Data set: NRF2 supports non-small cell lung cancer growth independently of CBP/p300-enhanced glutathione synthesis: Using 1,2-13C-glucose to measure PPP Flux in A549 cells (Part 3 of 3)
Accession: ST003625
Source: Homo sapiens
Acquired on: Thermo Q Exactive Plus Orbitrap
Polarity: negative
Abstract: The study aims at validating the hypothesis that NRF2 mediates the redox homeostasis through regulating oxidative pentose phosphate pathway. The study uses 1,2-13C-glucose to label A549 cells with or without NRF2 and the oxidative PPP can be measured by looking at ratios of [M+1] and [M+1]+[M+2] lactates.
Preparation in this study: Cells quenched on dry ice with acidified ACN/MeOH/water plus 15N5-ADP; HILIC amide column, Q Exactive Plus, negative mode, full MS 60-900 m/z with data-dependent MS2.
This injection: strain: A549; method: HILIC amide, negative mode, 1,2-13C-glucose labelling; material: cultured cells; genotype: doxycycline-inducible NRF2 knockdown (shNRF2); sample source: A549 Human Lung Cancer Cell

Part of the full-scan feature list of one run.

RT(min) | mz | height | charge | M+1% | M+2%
5.71 | 130.086 | 1.6e6 | - | - | -
5.71 | 111.008 | 1.5e6 | - | - | -
5.71 | 82.953 | 2.8e6 | - | - | -
5.71 | 127.000 | 2.2e6 | - | - | -
5.71 | 91.030 | 8.3e5 | - | - | -
5.72 | 133.009 | 4.3e5 | - | - | -
5.72 | 113.014 | 4.7e5 | - | - | -
5.74 | 78.958 | 1.9e6 | - | - | -
5.74 | 132.963 | 4.6e5 | - | - | -
5.74 | 119.016 | 1.0e6 | - | - | -
5.75 | 216.928 | 2.9e5 | - | - | -
5.75 | 119.034 | 3.9e5 | - | - | -
5.75 | 133.064 | 3.7e5 | - | - | -
5.75 | 82.953 | 2.8e6 | - | - | -
5.75 | 89.023 | 2.1e6 | - | - | -
5.75 | 111.008 | 1.4e6 | - | - | -
5.75 | 91.030 | 7.7e5 | - | - | -
5.75 | 157.086 | 3.3e5 | - | - | -
5.76 | 61.987 | 4.4e6 | - | - | -
5.76 | 117.009 | 7.1e5 | - | - | -
5.76 | 78.958 | 1.7e6 | - | - | -
5.76 | 112.050 | 1.7e6 | - | - | -
5.76 | 132.964 | 4.3e5 | - | - | -
5.77 | 91.030 | 7.0e5 | - | - | -
5.77 | 111.008 | 1.3e6 | - | - | -
5.78 | 88.987 | 2.9e6 | - | - | -
5.78 | 133.062 | 4.2e5 | 1 | 18 | 19
5.78 | 133.008 | 3.9e5 | - | - | -
5.78 | 133.009 | 3.5e5 | - | - | -
5.78 | 127.000 | 2.3e6 | - | - | -
5.78 | 130.086 | 1.8e6 | - | - | -
5.78 | 117.009 | 7.3e5 | - | - | -
5.80 | 88.987 | 2.9e6 | - | - | -
5.80 | 112.050 | 1.7e6 | - | - | -
5.81 | 82.953 | 3.0e6 | - | - | -
5.82 | 117.928 | 5.0e5 | - | - | -
5.83 | 133.008 | 3.6e5 | - | - | -
5.84 | 127.000 | 2.2e6 | - | - | -
5.84 | 119.016 | 1.0e6 | - | - | -
5.84 | 117.009 | 7.9e5 | - | - | -
5.84 | 133.009 | 4.2e5 | - | - | -
5.84 | 119.034 | 4.4e5 | - | - | -
5.85 | 91.030 | 7.1e5 | - | - | -
5.85 | 112.984 | 5.3e5 | - | - | -
5.85 | 133.061 | 3.0e5 | - | - | -
5.86 | 89.023 | 2.0e6 | - | - | -
5.86 | 130.086 | 1.7e6 | - | - | -
5.86 | 132.964 | 4.3e5 | - | - | -
5.86 | 135.029 | 1.0e6 | - | - | -
5.87 | 89.023 | 1.9e6 | - | - | -
5.87 | 133.018 | 5.8e5 | - | - | -
5.88 | 117.009 | 7.0e5 | - | - | -
5.89 | 78.958 | 1.7e6 | - | - | -
5.90 | 91.030 | 7.3e5 | - | - | -
5.90 | 90.046 | 3.2e5 | - | - | -
5.90 | 61.987 | 4.6e6 | - | - | -
5.90 | 127.000 | 2.2e6 | - | - | -
5.91 | 88.987 | 2.2e6 | - | - | -
5.92 | 119.016 | 9.3e5 | - | - | -
5.92 | 133.063 | 4.0e5 | - | - | -
5.92 | 133.009 | 3.7e5 | - | - | -
5.93 | 82.953 | 3.3e6 | - | - | -
5.93 | 78.958 | 1.6e6 | - | - | -
5.93 | 84.950 | 1.2e6 | - | - | -
5.93 | 89.023 | 1.9e6 | - | - | -
5.94 | 119.016 | 9.6e5 | - | - | -
5.94 | 111.008 | 9.4e5 | - | - | -
5.94 | 135.029 | 9.3e5 | - | - | -
5.95 | 82.953 | 3.4e6 | - | - | -
5.95 | 127.000 | 2.1e6 | - | - | -
5.95 | 89.023 | 1.8e6 | - | - | -
5.96 | 91.030 | 7.6e5 | - | - | -
5.97 | 90.046 | 2.9e5 | - | - | -
5.98 | 82.953 | 3.1e6 | - | - | -
5.98 | 84.950 | 1.1e6 | - | - | -
5.98 | 133.008 | 3.6e5 | - | - | -
5.98 | 113.014 | 2.9e5 | - | - | -
5.99 | 117.009 | 6.4e5 | - | - | -
6.00 | 78.958 | 1.4e6 | - | - | -
6.00 | 84.950 | 1.2e6 | - | - | -
6.00 | 117.928 | 4.3e5 | - | - | -
6.01 | 194.905 | 3.3e6 | - | - | -
6.01 | 89.023 | 1.9e6 | - | - | -
6.01 | 195.905 | 5.5e5 | - | - | -
6.03 | 82.953 | 3.4e6 | - | - | -
6.03 | 119.016 | 9.4e5 | - | - | -
6.03 | 132.963 | 3.5e5 | 1 | 18 | 20
6.03 | 130.086 | 1.8e6 | - | - | -
6.05 | 91.030 | 7.6e5 | - | - | -
6.06 | 127.000 | 2.1e6 | - | - | -
6.06 | 135.029 | 1.1e6 | - | - | -
6.06 | 82.953 | 3.2e6 | - | - | -
6.06 | 133.019 | 3.1e5 | - | - | -
6.07 | 116.071 | 8.6e5 | - | - | -
6.07 | 133.008 | 3.3e5 | - | - | -
6.08 | 117.009 | 6.1e5 | - | - | -
6.08 | 82.953 | 3.2e6 | - | - | -
6.08 | 119.034 | 4.9e5 | - | - | -
6.08 | 133.063 | 3.3e5 | - | - | -
6.10 | 119.016 | 1.0e6 | - | - | -
